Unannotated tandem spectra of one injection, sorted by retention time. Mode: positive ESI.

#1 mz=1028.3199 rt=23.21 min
979.0839 100
236.9922 12
978.0496 11
757.1002 5
238.0880 4

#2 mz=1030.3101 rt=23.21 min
237.0792 100
239.0757 39
238.0797 35
240.0773 6
311.0999 6
163.0603 4
223.0648 4
312.0996 3

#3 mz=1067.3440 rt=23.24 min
1012.6320 100
956.3090 21
955.0455 13
1011.5366 13
1050.1307 10
1008.0585 7
938.7866 6
1024.7043 6

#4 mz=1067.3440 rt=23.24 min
1011.4924 100
955.4639 42
899.5303 10
709.6176 6
1049.7876 3

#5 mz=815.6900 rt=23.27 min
184.0027 100
797.5435 34
185.0104 31
185.9922 9

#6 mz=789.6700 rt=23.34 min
184.0381 100
185.1006 26
771.7598 18
186.0995 6
770.7513 6

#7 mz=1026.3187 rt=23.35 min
977.1508 100
976.3193 19
237.0035 16
755.1298 11
681.1941 4

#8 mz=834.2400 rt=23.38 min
355.0699 100
357.0675 67
221.0843 63
281.0512 53
149.0448 53
356.0703 53
299.0614 42
285.0097 27
341.0172 23
225.0428 23
283.0485 23
417.0352 22
415.0362 21
239.0948 20
282.0515 18
359.0284 18
301.0592 16
223.0804 15
222.0849 15
147.0656 15
343.0147 14
361.0263 14
300.0619 13
416.0367 12
266.9991 11
342.0168 11
402.9819 10
167.0552 9
360.0298 9
400.9832 8
287.0063 8
207.0319 8
286.0099 7
344.9765 7
150.0440 7
151.0415 5

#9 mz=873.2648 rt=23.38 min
813.6239 100
854.6481 69
855.6292 63
814.5668 55
835.6819 39
836.8718 23
826.7687 22
690.6591 19
843.5635 12
557.9316 10
693.5768 8
724.8040 6
856.5977 5
294.1913 5
291.3629 5
309.2204 4
687.6461 4
616.3762 4
641.4409 4
742.7708 4
815.5837 3
830.8015 3

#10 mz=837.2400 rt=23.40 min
653.6036 100
777.5961 40
652.5988 12
146.9819 11
654.6100 5
357.0670 4
358.0685 3

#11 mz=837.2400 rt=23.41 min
777.6025 100
778.5670 26
776.8207 13
357.0579 8
358.0893 8
653.5928 7
356.0748 5
359.0463 3
355.0819 3

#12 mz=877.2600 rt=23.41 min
184.0732 100
694.5392 47
693.5416 37
692.5295 4
185.0765 3

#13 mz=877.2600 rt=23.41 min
694.4628 100
693.4919 88
692.5844 12
818.4980 10
184.0431 9
859.5566 7
858.7256 6
817.5258 5
816.5892 5
641.3802 4
695.5404 4
638.4036 4
836.6699 4
837.7139 3

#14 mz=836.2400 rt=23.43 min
652.6008 100
776.5936 39
653.6042 33
357.0676 23
777.5960 15
146.9818 14
149.0449 13
355.0699 13
221.0842 12
356.0703 11
283.0485 9
358.0693 9
281.0513 9
223.0810 7
301.0601 6
417.0350 6
222.0849 6
282.0525 6
359.0640 6
299.0615 5
225.0437 5
343.0169 5
285.0096 4
239.0946 4
287.0070 4
361.0272 4
151.0412 4
300.0608 4
241.0922 3
341.0195 3
227.0385 3

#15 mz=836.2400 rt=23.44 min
776.5297 100
777.5288 52
357.0114 14
356.0283 8
652.5009 8
357.9941 7
354.9742 7
359.0774 4
653.6040 3
505.0976 3

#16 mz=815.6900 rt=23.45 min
183.9757 100
797.5977 27
184.9651 18
185.9944 7

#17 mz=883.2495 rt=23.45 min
823.6011 100
464.3275 76
865.6860 63
822.4662 54
864.6274 51
846.6293 42
824.5885 38
849.6984 33
847.5764 33
465.2558 32
523.7984 30
850.7903 26
825.7105 21
835.7169 21
851.7828 13
870.0627 13
720.5608 11
783.7109 11
853.7465 10
836.6765 9
685.3352 9
837.8121 9
607.3503 8
755.5901 8
863.9291 8
700.5076 8
698.4800 8
856.8936 8
589.3443 8
201.1093 7
504.5585 7
703.1093 6
503.4374 6
393.4535 6
852.7833 6
866.7044 6

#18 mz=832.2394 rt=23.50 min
355.0699 100
221.0843 47
281.0511 47
299.0616 34
149.0448 32
415.0368 27
341.0176 26
285.0096 21
359.0286 20
225.0429 19
239.0951 14
400.9846 12
266.9989 10
147.0656 8
344.9765 8
429.0887 7
207.0325 5
326.9657 5
167.0556 4
418.9956 4

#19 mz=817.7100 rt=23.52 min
184.0254 100
185.0250 32
799.6892 16
186.0362 10
761.5594 8

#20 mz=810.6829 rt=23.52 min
184.0732 100
627.5878 50
626.5836 31
751.5816 25
750.5758 13
146.9818 11
810.6743 8
264.2690 4
124.9998 3

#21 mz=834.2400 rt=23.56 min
355.0697 100
221.0844 82
149.0449 77
356.0705 72
357.0671 70
281.0511 69
299.0618 45
285.0091 37
341.0176 34
239.0938 29
282.0525 26
225.0436 25
184.0735 24
223.0807 24
343.0158 23
147.0658 21
301.0578 20
359.0240 19
416.0368 19
300.0623 19
283.0477 18
415.0365 17
266.9985 16
287.0073 16
360.0276 13
222.0860 13
344.9748 13
361.0248 12
417.0342 12
342.0164 12
402.9816 12
400.9840 12
207.0305 9
798.4713 8
241.0933 8
172.1089 7

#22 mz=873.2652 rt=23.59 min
854.5948 100
855.5978 64
184.0732 41
692.5419 33
309.2791 33
693.5380 21
814.4883 20
753.5970 19
146.9817 13
424.8623 9
568.8684 9
286.1349 9
418.4418 9
272.9641 9
589.5257 9
493.3129 9
503.2188 8
245.9443 8
272.7678 8
288.9652 8
273.1619 8
569.1160 8
351.3898 8
136.9868 8
466.5251 7

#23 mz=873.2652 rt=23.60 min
854.5331 100
855.5233 57
814.4818 47
813.4895 44
812.5918 25
711.4907 18
710.5345 17
826.6204 13
692.5126 10
309.2680 9
693.5601 8
689.3889 6
837.6504 6
827.6035 5
856.5666 5
825.8585 5
690.5355 4
784.6789 4
810.7413 4
829.5580 3

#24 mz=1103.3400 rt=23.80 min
237.0792 100
238.0800 36
239.0756 21
223.0638 8
311.0987 6
163.0605 4
240.0773 4
207.0686 4

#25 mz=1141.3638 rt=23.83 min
1011.8276 100
1053.9283 73
901.7281 58
941.1678 53
1058.4781 47
1005.4971 43
764.9829 42
1123.5944 41
556.2986 40
1017.8732 40
1078.8113 36
895.2421 36
1063.8918 36
1122.6488 35
907.9711 34
1105.4585 31
823.6792 30
1046.3752 30
1025.7140 30
529.2252 30
1066.9435 30
684.7398 29
857.4470 29
797.2722 26
508.5383 26
635.4503 22
540.5098 22
851.6830 20
977.5335 20
1111.0541 19
871.8593 19
934.4746 18
695.8052 18
419.6937 17
1022.7479 16
808.5347 16

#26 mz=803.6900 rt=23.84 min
184.0318 100
185.0677 20
785.6605 18
784.6835 8
186.0284 6

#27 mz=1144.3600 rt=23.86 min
997.6996 100
823.6387 96
824.7062 78
1126.2216 61
765.3655 52
1084.9076 47
1128.1388 46
601.6418 43
1112.7117 35
979.6134 30
994.5511 29
764.5665 29
725.7756 28
783.4184 26
450.1058 26
1083.7694 25
500.4327 25
367.1633 25
1095.8142 17
1086.8152 17
1032.8607 14
893.6620 10
315.1184 10
890.8143 10
1004.0378 9
859.3461 9
331.0776 9
878.7284 9
1008.5192 7
989.6357 7
1053.6572 6
874.8593 5
389.1901 4

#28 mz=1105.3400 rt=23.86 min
237.0793 100
239.0758 49
238.0800 44
240.0769 12
223.0635 8
163.0605 6
313.0951 4
311.0973 4
224.0639 4
149.0447 3
207.0694 3
312.0982 3

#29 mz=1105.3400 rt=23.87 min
1056.0353 100
1054.4155 4
236.9859 3
834.0958 3

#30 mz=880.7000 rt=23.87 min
184.0218 100
185.0076 22
186.1352 8
593.6053 4
820.4775 4
821.6105 3
696.7187 3
822.5658 3

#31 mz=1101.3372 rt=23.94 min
237.0793 100
238.0796 21
239.0758 12
223.0635 7
163.0605 7
207.0682 4

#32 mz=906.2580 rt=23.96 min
355.0701 100
341.0177 76
221.0845 68
359.0287 60
281.0513 50
149.0449 45
225.0430 38
299.0618 36
429.0886 34
184.0733 28
285.0097 28
239.0951 23
415.0370 21
400.9845 19
207.0325 12
266.9990 12
147.0657 11
344.9766 8
167.0555 7
418.9951 6
475.0037 6
295.1031 6
326.9657 5
489.0547 3
185.0771 3
209.0119 3

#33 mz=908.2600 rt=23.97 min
355.0700 100
221.0844 100
341.0175 82
149.0448 78
359.0287 69
225.0428 60
281.0511 59
357.0677 54
356.0703 48
299.0617 46
343.0155 44
285.0097 38
342.0179 36
239.0950 35
361.0261 32
360.0289 30
429.0891 27
431.0869 24
222.0849 22
415.0371 20
282.0515 20
147.0655 19
223.0805 18
283.0486 17
207.0324 17
430.0894 16
417.0351 16
400.9845 15
301.0593 14
300.0621 13
402.9820 13
266.9991 12
226.0438 12
286.0094 11
416.0383 11
287.0070 10

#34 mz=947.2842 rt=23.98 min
929.8253 100
911.5586 82
928.6650 64
575.5095 46
809.5762 27
828.5644 25
930.7158 24
937.6351 23
811.8428 22
888.3998 21
671.5180 21
588.4537 19
910.6859 18
663.3668 18
849.6895 18
902.6443 18
574.3719 17
658.5803 17
886.5536 17
603.3996 17
810.7694 17
883.5851 16
591.3745 12
861.8760 12
792.5709 12
856.7723 11
873.5859 11
862.6431 11
912.5757 11
887.5552 11
823.7527 10
646.4484 10
825.5716 10
942.1931 10
908.0309 9
865.9186 9

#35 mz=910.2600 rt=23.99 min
357.0674 100
221.0843 93
343.0152 85
149.0448 83
355.0699 74
356.0702 60
361.0264 59
341.0162 51
223.0807 51
342.0183 49
281.0514 49
225.0432 46
222.0849 41
359.0308 40
283.0487 38
360.0276 37
299.0619 36
431.0867 35
285.0096 34
301.0594 34
358.0681 34
344.0149 28
239.0950 28
282.0517 26
362.0267 26
300.0624 26
287.0070 25
227.0395 23
417.0338 21
147.0653 20
286.0098 20
151.0416 19
226.0432 18
402.9821 18
150.0442 17
207.0316 15

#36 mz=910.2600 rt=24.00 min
431.0128 100
357.0336 54
432.1255 54
429.9991 45
429.0623 41
433.0178 38
343.0449 31
355.0918 27
357.9741 21
356.1253 21
341.0040 19
358.9926 14
341.9547 14
281.0641 12
343.9922 11
505.0605 9
893.1626 8
282.9802 7
268.9585 7
282.0002 7
267.0365 7
345.0522 4
271.0369 4
506.0938 4
267.9653 4
285.8991 3
221.0577 3
507.0637 3
360.9420 3
326.9330 3
504.0330 3

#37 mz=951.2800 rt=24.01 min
548.4705 100
915.6977 94
890.4194 84
933.5956 75
866.5775 52
574.4458 47
754.6343 45
892.6702 42
920.1934 41
913.8636 35
634.7462 34
306.0255 31
914.5452 26
693.2866 23
935.0134 23
891.4405 22
221.0646 22
936.6830 22
460.3602 21
893.4434 21
707.5386 20
549.5770 20
907.6779 19
861.9301 19
307.9461 19
809.7004 19
768.4099 18
862.5433 17
910.6321 17
928.6727 15
625.0662 14
817.4309 14
505.4863 14
881.1388 14
712.7953 13
749.3508 13

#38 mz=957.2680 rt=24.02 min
264.2685 100
282.2790 11
252.2685 11
265.2719 11
632.6314 6
616.6394 6
614.6218 4

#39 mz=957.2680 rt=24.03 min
614.5858 100
632.5607 96
264.2349 71
633.5558 34
615.5814 30
616.6202 18
265.2454 12
794.6380 9
617.7486 8
602.5413 7
938.8369 6
368.3552 6
939.6549 5

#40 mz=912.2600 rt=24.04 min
431.0236 100
433.0330 98
432.0236 86
357.0139 58
430.0381 44
358.0082 36
342.9964 35
434.0752 32
356.0106 29
358.9988 29
429.0190 26
355.0042 22
343.9723 19
344.9612 19
893.6118 17
894.8157 16
342.0071 16
435.0228 15
283.0594 14
340.9879 11
268.9524 11
360.0240 11
285.0337 9
360.9773 9
283.9992 8
281.9988 7
826.6338 7
266.9780 7
281.1168 7
345.9943 7
507.0549 6
327.0101 6
271.0095 6
286.9720 6
362.8946 6
506.1602 5

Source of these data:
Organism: Homo sapiens
Mass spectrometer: LTQ Velos ETD
Sample: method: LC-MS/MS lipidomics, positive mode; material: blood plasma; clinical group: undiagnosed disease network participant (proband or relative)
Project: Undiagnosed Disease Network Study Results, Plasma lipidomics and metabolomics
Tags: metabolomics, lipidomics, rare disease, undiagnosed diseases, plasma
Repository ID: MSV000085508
